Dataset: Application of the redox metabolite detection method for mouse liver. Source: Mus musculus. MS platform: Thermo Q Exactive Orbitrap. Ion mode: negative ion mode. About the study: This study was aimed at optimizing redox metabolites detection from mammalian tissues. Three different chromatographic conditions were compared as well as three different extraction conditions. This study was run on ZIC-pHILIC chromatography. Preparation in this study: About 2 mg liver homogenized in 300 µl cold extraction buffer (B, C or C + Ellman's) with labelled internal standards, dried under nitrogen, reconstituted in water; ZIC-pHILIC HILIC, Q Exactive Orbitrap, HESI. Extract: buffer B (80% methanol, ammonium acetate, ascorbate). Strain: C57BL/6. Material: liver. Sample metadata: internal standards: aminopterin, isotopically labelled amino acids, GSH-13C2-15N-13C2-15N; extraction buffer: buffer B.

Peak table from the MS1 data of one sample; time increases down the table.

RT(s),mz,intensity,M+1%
259,220.936,3.9e4,-
259,125.061,2.5e4,-
259,221.067,2.3e4,-
259,197.155,2.3e4,-
260,221.030,6.3e4,-
260,244.906,6.0e4,-
260,172.025,4.7e4,-
260,174.023,3.1e4,-
260,281.099,2.9e4,-
260,310.878,2.7e4,-
260,149.046,2.4e4,-
260,172.098,2.3e4,-
262,198.954,6.5e4,-
262,142.015,3.4e4,-
262,125.900,2.4e4,-
262,183.139,2.2e4,-
262,197.958,2.2e4,-
263,228.932,9.6e4,-
263,96.970,3.1e4,-
265,276.932,2.9e4,-
265,165.997,2.7e4,-
266,218.013,5.5e4,-
266,250.057,3.2e4,-
266,227.129,3.1e4,-
266,252.073,2.8e4,-
268,137.036,1.3e5,-
268,114.020,3.0e4,-
269,140.978,8.4e4,-
269,114.936,7.0e4,-
269,136.974,2.8e4,-
269,194.940,2.2e4,-
271,294.904,2.5e4,-
271,232.925,6.4e4,-
271,320.896,3.6e4,-
271,432.088,3.0e4,-
271,201.088,2.5e4,-
272,298.914,3.7e4,-
272,258.921,5.6e4,-
272,169.062,2.8e4,-
272,214.036,2.8e4,-
